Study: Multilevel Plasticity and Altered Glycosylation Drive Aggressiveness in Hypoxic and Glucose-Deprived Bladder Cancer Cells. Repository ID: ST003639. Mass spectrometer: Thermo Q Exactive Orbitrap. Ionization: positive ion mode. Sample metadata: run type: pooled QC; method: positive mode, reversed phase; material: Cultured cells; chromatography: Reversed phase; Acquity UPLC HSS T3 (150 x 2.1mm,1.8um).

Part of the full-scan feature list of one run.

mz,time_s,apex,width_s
137.0960,134,1.6e5,293
138.0911,134,8.6e4,48
156.1383,134,7.1e4,8
223.0937,135,1.8e5,19
218.1386,137,1.6e5,19
113.9598,137,1.4e5,36
113.9973,137,1.3e5,14
239.0678,137,1.1e5,17
124.0760,137,6.2e4,21
180.0269,137,5.2e4,13
181.1586,137,4.7e4,21
144.0235,138,2.2e5,197
201.1122,138,8.3e4,14
162.9736,138,7.4e4,61
83.5177,138,6.9e4,30
162.1276,138,6.4e4,13
154.9849,138,5.8e4,9
217.1071,139,2.7e5,4
140.0018,139,2.0e5,310
113.9606,139,1.3e5,27
107.0734,139,1.1e5,21
218.9749,139,5.6e4,12
90.0089,140,1.7e5,6
105.0702,140,1.5e5,232
98.5157,140,7.9e4,18
154.9775,140,6.2e4,10
109.9896,140,6.2e4,15
172.1120,142,2.6e5,18
219.1127,142,2.1e5,8
193.1436,142,1.8e5,10
158.9487,142,1.1e5,243
90.0919,142,8.2e4,201
164.1070,142,6.4e4,12
134.0965,142,5.6e4,17
160.0685,142,4.9e4,10
117.0912,143,9.3e4,35
199.1515,143,7.1e4,5
122.0683,143,6.8e4,40
104.0091,143,5.7e4,15
121.9663,143,5.7e4,29
109.0652,144,1.8e5,219
143.0450,144,6.6e4,40
142.9940,144,6.5e4,26
98.4865,144,5.4e4,24
131.9684,144,4.7e4,6
139.1229,146,1.9e5,8
251.1252,146,1.7e5,10
229.1434,146,8.1e4,8
168.1243,146,5.6e4,35
179.0718,146,5.5e4,17
169.0858,147,1.7e5,32
159.1166,147,5.7e4,17
105.0339,148,7.4e4,63
152.0705,148,6.1e4,8
193.1587,148,6.0e4,65
197.1172,148,6.0e4,18
246.9357,148,5.6e4,13
71.9409,149,6.0e4,14
126.0240,149,5.2e4,15
113.9959,151,1.6e5,50
237.1695,151,9.6e4,6
141.9646,151,9.5e4,272
180.0268,151,7.4e4,9
219.9725,151,6.4e4,8
188.1432,151,6.0e4,6
229.8928,151,5.4e4,32
98.5385,151,5.3e4,15
134.0601,151,5.1e4,13
123.0917,151,5.1e4,10
223.1538,152,1.6e5,8
224.9271,152,4.6e4,10
289.9267,153,6.9e4,36
281.1650,153,6.3e4,42
158.0362,155,6.7e4,23
150.9510,155,6.1e4,8
109.9896,155,6.0e4,19
235.0941,155,5.8e4,8
126.0914,156,1.1e5,184
347.0320,156,1.1e5,5
167.9819,156,6.2e4,33
206.1174,156,5.0e4,15
325.2217,157,2.1e5,6
347.2037,157,1.3e5,6
199.1803,157,5.3e4,40
137.0000,157,5.0e4,18
164.1433,158,2.8e5,450
102.5359,158,2.3e5,36
249.1847,158,5.7e4,26
98.4865,158,5.2e4,19
232.9674,158,4.4e4,9
309.9479,160,5.4e4,8
329.9328,160,4.9e4,9
251.1252,161,1.5e5,18
181.0860,161,1.4e5,18
216.1229,161,8.5e4,14
175.1117,161,6.1e4,27
270.0421,162,2.8e5,6
182.1903,162,2.2e5,5
193.1223,162,1.0e5,22
113.9511,162,7.8e4,24
186.1278,162,4.8e4,9
182.9196,162,4.7e4,14
113.9598,163,1.4e5,19
172.1694,163,8.9e4,101
115.9623,163,8.4e4,252
193.0495,165,1.5e5,5
136.0383,165,9.3e4,8
245.9477,165,8.7e4,169
113.9767,165,8.3e4,12
199.0967,165,7.9e4,18
98.5157,165,7.4e4,10
141.9528,165,5.2e4,27
156.9838,165,5.0e4,13
150.9510,165,4.8e4,17
172.1330,166,1.9e5,10
194.1150,166,1.8e5,9
256.0627,166,1.5e5,6
114.9612,166,1.0e5,248
143.0453,166,7.8e4,24
166.0863,166,7.3e4,9
90.0749,166,4.8e4,12
149.1172,166,4.8e4,11
164.1264,167,6.6e4,35
130.0433,167,4.5e4,18
153.1385,169,2.0e5,6
136.0047,169,8.2e4,24
101.0795,169,6.0e4,8
179.0718,169,5.7e4,9
122.5361,170,2.7e5,8
135.0605,170,1.7e5,8
143.5507,170,1.5e5,8
265.0154,170,1.3e5,9
113.9971,170,1.2e5,14
237.0206,170,6.8e4,5
149.0598,170,5.7e4,12
308.0802,171,2.6e5,9
189.1099,171,1.1e5,10
283.0260,171,1.1e5,8
423.9768,171,9.1e4,8
152.0543,171,9.1e4,5
225.0701,171,8.4e4,5
132.0430,171,6.0e4,6
219.1126,171,5.9e4,24
147.0803,172,2.7e5,12
113.9324,172,1.4e5,22
135.9802,172,1.4e5,6
353.1162,172,9.7e4,5
90.0090,174,2.3e5,35
190.9442,174,1.2e5,212
156.1382,174,6.3e4,51
87.0046,174,6.2e4,28
125.9643,175,1.6e5,305
136.0639,175,1.5e5,29
148.0757,175,7.0e4,8
142.0037,175,5.8e4,19
140.1149,175,5.4e4,35
280.9929,175,5.2e4,9
147.0344,176,1.4e5,189
190.1588,176,8.8e4,92
162.9493,176,7.7e4,143
124.0760,176,7.3e4,21
233.9665,176,5.0e4,17
222.9607,178,7.1e4,117
347.8675,178,5.6e4,23
259.8936,179,2.7e5,204
162.0994,179,7.1e4,40
289.9267,179,6.4e4,10
162.9736,179,5.7e4,9
178.9458,179,5.1e4,20
90.0089,180,2.2e5,8
77.9993,180,1.1e5,257
136.0384,180,9.7e4,14
195.1017,180,8.5e4,347
219.9724,180,5.9e4,9
71.9409,180,5.6e4,64
383.2635,181,9.3e4,6
154.9847,181,9.2e4,22
143.0348,181,6.9e4,24
143.0451,181,6.3e4,23
309.9479,181,6.2e4,20
225.1093,181,5.3e4,26
113.9767,183,8.5e4,9
209.1536,183,8.0e4,27
109.9896,183,6.4e4,9
537.1657,183,5.6e4,15
98.4865,183,5.6e4,10
136.0836,183,5.4e4,17
113.9598,184,1.4e5,32
227.1639,184,8.8e4,10
254.0470,184,7.9e4,10
146.0386,184,6.3e4,27
182.9767,184,5.4e4,28
185.1176,185,1.2e5,12
202.1436,185,9.0e4,17
178.1589,185,8.7e4,31
134.0965,185,5.9e4,10
115.9578,185,5.9e4,9
182.9193,185,4.8e4,10
190.1226,187,7.2e4,50
288.9063,187,5.4e4,10
141.9529,187,4.9e4,15
135.9805,188,1.2e5,6
239.0889,188,9.4e4,8
152.0386,188,7.0e4,49
168.1099,188,6.1e4,17
175.1117,188,5.9e4,17
75.0811,189,2.2e5,5
268.0852,189,1.6e5,5
166.9907,189,8.2e4,47
109.0764,189,6.6e4,49
249.1847,189,5.1e4,32
251.1639,190,1.6e5,12
144.0366,190,9.0e4,186
309.1669,190,7.6e4,6
462.1459,190,5.2e4,13
134.0601,190,4.7e4,11
197.1171,192,2.5e5,8
113.9962,192,1.5e5,86
136.0636,192,1.5e5,45
171.1018,192,9.1e4,83
98.5385,192,5.7e4,82
129.0542,192,5.5e4,9
130.0433,192,5.3e4,10
179.9855,192,4.5e4,15
92.5228,193,1.5e5,362
174.0916,193,1.4e5,480
125.9813,193,7.0e4,54
329.9327,193,5.8e4,32
90.0089,194,2.3e5,12
113.9565,194,2.3e5,6
121.0288,194,1.6e5,23
155.0003,194,1.2e5,5
158.1902,194,1.2e5,5
177.1465,194,1.1e5,126
186.1852,194,7.8e4,9
140.9512,195,2.0e5,288
154.9783,195,1.7e5,14
167.1542,195,1.6e5,6
171.0344,195,1.5e5,160
185.1144,195,1.2e5,9
107.0706,195,7.9e4,19
89.0603,195,7.4e4,59
141.9489,195,6.6e4,10
162.9734,195,5.4e4,14
218.9841,195,5.0e4,20
182.9917,197,1.3e5,99
143.0298,197,1.2e5,12
110.0143,197,9.9e4,15
125.9783,197,8.9e4,9
182.9711,197,8.1e4,10
102.0403,197,6.3e4,8
121.9663,197,6.2e4,18
84.0770,197,6.1e4,9
149.0130,197,6.1e4,9
114.0846,197,6.0e4,8
110.0164,197,5.2e4,6
120.0164,197,4.8e4,6
136.0136,198,2.4e5,13
155.0014,198,2.2e5,6
154.9820,198,1.5e5,13
125.9944,198,1.3e5,10
110.0270,198,1.2e5,10
182.9993,198,1.1e5,9
141.9684,198,8.5e4,9
98.5072,198,8.4e4,14
84.0858,198,7.9e4,6
149.0339,198,7.9e4,6
209.1173,198,6.4e4,9
133.9267,198,6.2e4,35
347.8675,198,5.9e4,12
90.5215,198,5.1e4,6
72.9378,199,2.5e5,261
90.0089,199,2.2e5,12
194.9660,199,1.4e5,174
154.9834,199,1.1e5,35
98.5182,199,1.1e5,9
170.1538,199,8.1e4,17
143.0336,199,7.9e4,118
143.0446,199,7.1e4,17
154.4857,199,6.8e4,31
105.4924,199,6.6e4,19
240.0476,199,5.4e4,32
113.9564,202,2.2e5,6
136.0117,202,2.2e5,6
248.1643,202,1.1e5,6
225.1482,202,6.1e4,9
219.1125,202,5.2e4,35
309.2266,203,1.2e5,9
109.0110,203,6.5e4,105
154.9848,204,9.9e4,15
156.9838,204,6.2e4,38
258.0645,204,6.0e4,8
165.0508,204,5.2e4,9
537.1652,204,4.8e4,10
259.0162,206,2.7e5,8
217.9899,206,2.0e5,6
243.0438,206,1.5e5,8
206.0391,206,1.0e5,5
202.0168,206,1.0e5,18
113.9768,207,1.1e5,27
136.0384,207,1.0e5,27
113.9510,207,8.6e4,6
91.0250,207,6.7e4,12
127.9539,207,6.4e4,46
177.9576,207,5.7e4,11
154.9668,208,1.3e5,210
109.9893,208,7.4e4,18
512.4750,208,7.0e4,13
162.0913,208,7.0e4,10
166.9907,208,6.0e4,17
197.0007,210,2.1e5,278
297.9253,210,1.5e5,186
273.0542,210,1.2e5,6
141.1272,210,5.1e4,14
90.0089,211,2.6e5,12
289.0266,211,2.2e5,9
135.0442,211,1.6e5,229
236.0494,211,1.2e5,8
219.9723,211,5.6e4,15
169.0458,211,5.5e4,10
198.0042,212,2.6e5,8
179.0636,212,2.4e5,46
248.0003,212,1.2e5,6
221.0167,212,1.1e5,163
169.0858,212,1.1e5,17
124.0759,212,6.3e4,8
232.9282,212,4.7e4,6
105.0339,215,7.9e4,77
153.0544,215,7.5e4,29
209.1535,215,7.5e4,43
98.5165,215,6.8e4,18
138.0911,215,6.1e4,9
182.9189,215,6.0e4,18
246.1334,215,5.9e4,9
172.9964,215,5.5e4,15
181.0858,216,2.3e5,9
149.0597,216,1.8e5,8
143.0852,216,8.6e4,140
120.5278,216,7.4e4,20
225.1093,216,6.1e4,28
164.1263,216,6.0e4,23
150.9510,216,5.6e4,17
101.0795,216,5.6e4,27
159.0327,217,1.0e5,5
183.0511,217,6.1e4,123
178.9458,217,5.4e4,13
167.0702,217,5.4e4,17
192.1747,217,5.0e4,9
244.2269,218,1.4e5,6
125.9485,218,6.0e4,18
162.0994,218,5.3e4,18
187.0649,218,4.9e4,6
155.9870,220,1.4e5,240
326.9204,220,1.0e5,277
164.1069,220,9.4e4,122
117.0912,220,6.7e4,31
148.4745,220,6.4e4,10
179.9855,220,6.0e4,15
121.0288,221,1.9e5,46
215.9932,221,1.6e5,190
100.0147,221,6.9e4,15
190.1225,221,6.7e4,65
325.9202,222,1.1e5,191
138.0629,222,5.9e4,28
168.9803,222,5.3e4,17
152.0163,222,5.0e4,6
149.0295,222,4.8e4,10
136.0637,224,1.5e5,49
281.9529,224,9.9e4,195
113.9509,224,6.4e4,18
129.9587,225,2.7e5,278
268.0627,225,9.7e4,12
123.0918,225,5.6e4,15
142.0036,225,5.3e4,17
181.1698,226,1.5e5,6
124.1122,226,1.2e5,6
269.9209,226,1.0e5,197
258.8967,226,8.9e4,202
110.0261,226,7.2e4,17
143.0447,226,7.2e4,15
125.9932,226,6.8e4,15
167.9819,226,6.3e4,81
90.0749,226,5.2e4,8
177.1485,227,2.6e5,8
199.0292,227,7.4e4,70
164.1263,227,5.8e4,9
192.9763,227,5.6e4,26
199.1301,229,2.7e5,8
125.9814,229,6.2e4,22
445.1198,229,6.1e4,9
175.1117,229,5.3e4,10
141.9492,229,5.1e4,13
141.9530,229,5.0e4,10
230.1749,230,2.7e5,5
113.9568,230,1.9e5,19
113.9598,230,1.4e5,46
156.0105,230,1.0e5,272
272.9195,230,9.6e4,183
182.9714,230,7.8e4,36
159.1166,230,6.8e4,38
